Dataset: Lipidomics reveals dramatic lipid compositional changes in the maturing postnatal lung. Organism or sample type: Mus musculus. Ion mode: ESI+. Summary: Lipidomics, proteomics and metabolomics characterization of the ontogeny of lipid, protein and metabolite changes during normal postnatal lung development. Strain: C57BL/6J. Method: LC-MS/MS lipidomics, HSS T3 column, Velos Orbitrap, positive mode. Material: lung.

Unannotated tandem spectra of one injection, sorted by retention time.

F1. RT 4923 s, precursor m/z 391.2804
148.964 100
279.110 93
113.138 35
261.049 28
166.966 20
373.304 12
374.229 5
294.351 3
349.195 3
331.167 2
250.990 2

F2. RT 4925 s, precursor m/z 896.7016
879.699 100
599.465 50
183.949 48
837.610 23
551.449 16
597.510 12
601.477 11
878.973 10
838.728 8
861.740 5
575.624 5
880.746 5
836.794 4
811.656 4
713.768 3
767.735 3
623.550 3
711.754 3
756.604 2
600.507 2

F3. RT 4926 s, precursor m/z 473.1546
195.034 100
237.081 28
116.967 20
361.153 18
417.216 17
103.075 11
305.091 3
100.111 2

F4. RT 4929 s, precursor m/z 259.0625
241.196 100
242.128 50
217.063 47
199.137 45
200.031 39
216.186 23
201.239 22
215.114 22
187.156 13
184.941 12
189.078 9
183.093 8
202.090 8
176.116 8
239.922 8
175.209 7
213.138 7
184.083 7
159.151 7
155.036 7
181.060 6
231.250 6
203.039 6
162.134 5
135.126 5
157.122 5
102.089 4
163.096 4
197.253 4
142.118 4
224.188 4
97.102 3
170.995 3
150.958 3
174.084 3
226.235 3

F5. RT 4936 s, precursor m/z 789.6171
183.978 100
184.978 16
771.802 15
648.581 10
649.539 9
747.526 6
731.612 6
730.607 5
771.193 5
185.994 4
746.578 4
729.655 4

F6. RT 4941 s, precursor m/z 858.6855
184.022 100
840.694 14
799.679 7
841.779 5
717.645 5
594.555 4
601.750 3
734.682 3
675.645 3
800.549 3
504.316 2
798.624 2
602.496 2
184.980 2

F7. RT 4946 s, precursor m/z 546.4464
529.348 100
447.320 77
528.363 64
488.307 16
487.415 12
156.151 11
406.239 7
530.263 7
510.356 6
537.443 6
446.657 5
511.377 5
329.198 5
346.219 5
489.174 5
449.090 5
470.169 5
383.344 5
210.138 4
491.042 4
191.147 4
468.319 4
458.339 4
405.341 4
413.402 4
375.253 4
260.135 4
504.128 4
393.152 4
127.021 4
502.358 4
334.243 4
377.268 4
486.423 3
496.368 3
473.357 3

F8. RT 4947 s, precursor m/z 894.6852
835.619 100
711.699 17
183.988 11
877.723 10
836.541 8
809.662 7
834.601 5
597.563 4
549.492 3
876.620 2
575.610 2
712.735 2

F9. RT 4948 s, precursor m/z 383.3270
365.272 100
327.056 37
247.299 29
323.169 19
366.336 14
163.173 13
253.170 12
271.097 9
337.140 9
175.079 9
325.263 8
347.127 8
243.168 8
267.247 7
213.232 7
295.208 6
123.161 6
309.229 6
191.105 6
137.152 5
193.150 5
367.322 5
151.037 5
355.341 5
185.113 4
157.041 4
155.043 4
301.363 4
255.213 4
328.196 4
257.221 4
348.327 4
187.238 4
173.139 4
195.207 4
95.090 4

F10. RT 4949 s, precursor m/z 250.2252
138.097 100
178.140 58
193.104 56
190.122 45
153.113 25
179.146 23
140.075 20
233.163 14
232.117 8
192.126 7
208.098 4
111.145 3
222.205 2
151.135 2

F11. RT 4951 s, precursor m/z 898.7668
881.730 100
601.544 55
599.514 38
603.619 7
183.983 5
863.842 5
600.484 5
625.585 4
840.692 4
882.808 3
577.605 3
602.508 3
839.694 2

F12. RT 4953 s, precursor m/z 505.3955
487.480 100
445.225 39
488.337 36
447.240 23
469.333 20
497.157 16
459.445 11
431.341 11
420.107 10
446.332 10
489.265 10
281.195 10
413.414 9
362.292 9
408.367 9
470.357 9
417.189 8
282.069 7
433.108 7
162.151 6
307.128 6
443.444 6
271.194 6
389.335 6
269.037 6
283.129 6
329.133 6
435.706 5
460.322 5
332.267 5
307.889 5
471.277 5
374.278 5
305.235 5
265.183 5
181.124 5

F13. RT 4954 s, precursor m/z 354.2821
103.066 100
174.992 59
337.189 29

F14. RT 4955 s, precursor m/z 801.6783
183.970 100
783.647 27
759.630 7
758.566 6
743.543 3
660.642 3
784.625 3
741.744 2

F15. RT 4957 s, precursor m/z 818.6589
183.990 100
184.980 13
801.775 13
802.726 11
761.602 9
783.658 8
574.591 7
664.479 6
760.567 5
573.508 5
185.994 4
678.677 4
548.599 3
696.688 3
695.846 3
563.463 3
800.986 3
776.666 3
759.619 3
777.596 2
634.753 2
732.626 2
748.541 2

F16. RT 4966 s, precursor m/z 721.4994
184.009 100
703.619 49
597.614 27
661.483 22
591.260 15
184.965 12
645.457 11
704.544 10
537.527 8
647.464 7
551.641 7
633.522 6
475.410 6
575.590 6
533.487 6
663.454 5
662.293 5
603.488 5
608.542 5
553.295 5
543.446 5
552.553 5
557.432 4
580.484 4
573.764 4
437.172 4
569.357 4
687.429 4
327.229 4
617.524 4
657.358 4
361.068 4
665.642 3
712.534 3
397.252 3
463.339 3

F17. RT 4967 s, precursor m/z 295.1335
277.095 100
237.026 72
223.119 21
235.160 18
238.170 17
278.174 14
123.102 12
253.121 10
222.156 8
165.068 7
155.075 6
259.262 6
183.073 6
236.174 5
179.089 5
221.086 4
177.145 4
209.056 4
249.214 4
252.138 4
192.945 4
220.221 4
219.171 4
239.206 4
153.118 4
137.095 4
149.127 3
267.239 3
181.089 3
199.200 3
263.261 3
139.043 3
205.086 3
207.131 3
156.905 3
197.110 3

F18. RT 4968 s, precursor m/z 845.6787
183.999 100
185.048 14
827.744 13
828.734 12
574.560 4
548.556 3
186.073 3
786.654 3

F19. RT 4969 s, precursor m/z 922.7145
837.686 100
577.494 49
905.779 28
649.633 16
904.806 12
625.574 11
623.488 10
601.512 8
863.833 6
578.438 5
838.605 5
686.478 4
575.605 4
603.569 4
608.480 4
862.880 4
887.619 3
636.678 3
663.701 3
576.802 3
607.573 2
728.775 2
590.544 2
723.393 2
311.135 2
775.701 2
312.212 2

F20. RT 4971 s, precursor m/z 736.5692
184.072 100
185.075 26
186.076 11
124.999 4

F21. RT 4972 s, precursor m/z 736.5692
183.994 100
185.033 27
718.703 9
186.000 9
663.489 6
498.439 4
497.456 3
719.624 3
437.518 3
681.675 2
551.634 2
676.517 2

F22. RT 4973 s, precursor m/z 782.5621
723.537 100
184.023 57
724.488 22
641.571 18
599.488 13
764.652 7
509.535 6
523.548 5
722.645 5
537.503 4
765.741 3
658.641 3
393.355 3
589.084 3
392.354 3
588.108 2

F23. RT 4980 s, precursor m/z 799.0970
739.479 100
184.059 91
755.508 70
740.623 62
756.588 42
781.715 23
657.582 23
780.713 21
675.575 10
741.561 10
658.612 9
615.583 9
525.618 7
738.159 6
605.234 6
656.474 6
782.660 6
711.680 5
763.489 5
674.649 4
593.486 4
742.820 4
411.290 4
578.420 4
723.867 4
311.161 4
710.736 4
667.378 4
722.306 4
523.531 3
626.604 3
571.505 3
427.128 3
552.664 3
551.637 3
429.062 3

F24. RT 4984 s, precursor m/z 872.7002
183.974 100
855.727 70
575.505 46
599.509 33
573.554 18
601.592 14
577.534 7
837.685 6
854.930 5
185.045 4
608.563 3

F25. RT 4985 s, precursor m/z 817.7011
183.990 100
799.663 27
184.973 19
186.100 4
676.659 4
757.617 3
758.725 2
775.520 2
759.669 2

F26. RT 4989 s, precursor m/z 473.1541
195.034 100
237.081 38
417.216 17
116.967 17
361.153 13
103.075 9
167.153 3
134.977 3
305.089 2

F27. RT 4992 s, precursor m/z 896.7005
879.739 100
599.545 42
183.972 41
837.668 38
551.539 20
597.552 17
601.529 13
878.763 7
811.643 7
836.783 6
623.587 6
575.499 6
861.872 6
838.721 6
577.561 4
713.739 4
711.598 4
608.541 3
880.483 3
625.467 2
713.025 2

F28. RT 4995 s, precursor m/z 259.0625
241.241 100
217.129 39
199.161 31
201.081 27
242.164 24
216.196 19
231.120 15
157.028 12
147.039 9
175.171 9
124.912 9
197.162 8
137.102 7
172.219 5
112.017 5
223.147 5
95.073 4
171.121 4
213.025 4
198.198 4
225.280 4
189.151 4
108.084 4
200.108 4
153.075 3
151.105 3
214.070 3
181.191 2
183.138 2

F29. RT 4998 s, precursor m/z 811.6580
184.021 100
752.570 41
793.703 22
753.579 20
751.588 6
794.737 6
628.635 5
537.501 4
538.540 4
184.884 4
769.431 3
670.704 3
618.016 2
754.638 2
552.700 2
629.692 2
725.560 2

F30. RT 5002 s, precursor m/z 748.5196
364.201 100
385.250 41
730.496 21
184.007 15
607.634 6
388.361 3
266.323 3
705.529 2

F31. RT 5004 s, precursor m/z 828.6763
183.974 100
769.491 57
687.697 28
770.631 13
810.658 12
768.562 5
588.479 5
811.684 5
645.458 5
771.527 3
792.588 3
576.374 3
478.386 3
572.418 2
785.728 2

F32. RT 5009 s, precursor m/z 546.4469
529.400 100
447.292 87
528.302 80
488.486 28
510.479 12
470.302 12
486.802 12
156.082 10
511.391 9
445.358 9
485.482 9
236.998 8
256.038 7
505.561 7
373.269 7
346.103 6
352.997 6
471.204 6
460.692 6
227.174 6
419.381 6
501.486 5
262.187 5
472.249 5
457.234 5
191.128 5
333.299 5
330.205 4
415.217 4
416.301 4
517.360 4
391.037 4
342.306 4
323.000 4
427.038 4
524.921 3

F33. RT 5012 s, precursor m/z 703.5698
183.981 100
685.532 25
364.240 16
365.228 15
703.574 10
340.318 5
686.572 5
339.334 5
390.302 4
391.251 3
605.509 2
573.325 2
629.695 2

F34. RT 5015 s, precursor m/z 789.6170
183.968 100
771.668 21
185.068 13
747.500 11
649.615 11
731.513 6
772.557 5
648.810 5
729.653 3
186.094 3
746.617 3
730.599 2
715.581 2

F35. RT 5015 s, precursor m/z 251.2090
154.088 100
233.148 66
191.168 47
194.114 43
234.154 32
124.079 29
193.185 25
179.138 25
139.128 23
180.184 18
138.160 15
153.184 14
195.211 13
215.176 12
192.204 12
208.238 10
209.026 8
123.118 8
98.132 7
178.152 7
175.092 7
137.049 6
154.880 5
177.231 4
149.067 4
217.219 4
136.173 4
152.131 4
96.131 3
163.147 3
181.196 3
151.102 3
113.107 3
187.228 3
110.093 3
141.151 3

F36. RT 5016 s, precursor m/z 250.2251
138.073 100
193.132 58
178.149 54
190.179 48
179.227 39
153.154 19
140.098 17
232.271 15
233.151 8
192.153 5
191.131 4
208.024 2
175.135 2

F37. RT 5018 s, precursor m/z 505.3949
487.380 100
447.247 24
488.463 20
445.379 16
417.109 13
446.524 12
489.317 11
496.722 10
406.270 9
469.296 9
461.252 8
364.291 7
299.224 6
265.187 6
351.294 6
283.002 6
209.122 5
449.247 5
459.377 5
309.710 5
361.205 5
255.260 5
431.408 5
443.955 5
207.055 4
470.424 4
153.002 4
421.330 4
379.332 4
239.131 4
339.118 4
253.230 4
235.107 4
497.413 4
332.831 4
429.247 3

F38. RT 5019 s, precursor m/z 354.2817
103.052 100
175.060 68
337.189 30
336.312 6

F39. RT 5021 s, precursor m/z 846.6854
183.971 100
830.735 42
576.518 33
574.470 30
550.554 26
573.513 22
829.837 20
602.600 16
549.515 16
575.535 14
185.000 13
548.588 12
788.642 11
547.621 8
723.724 6
789.580 5
812.747 5
601.563 4
773.539 4
552.623 4
578.484 4
811.757 3
787.613 3
630.459 3
605.523 2
715.623 2

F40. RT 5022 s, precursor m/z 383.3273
365.276 100
247.174 39
327.050 28
323.161 21
366.325 19
271.237 13
325.198 11
163.096 10
239.294 10
253.195 9
367.197 7
251.083 7
309.225 6
257.264 6
355.420 5
123.071 5
285.259 5
177.154 5
161.097 5
283.234 4
347.300 4
328.067 4
189.136 4
171.119 4
229.174 4
243.188 4
348.254 4
339.216 4
111.106 4
95.123 4
137.055 3
215.074 3
295.217 3
175.119 3
159.114 3
203.178 3
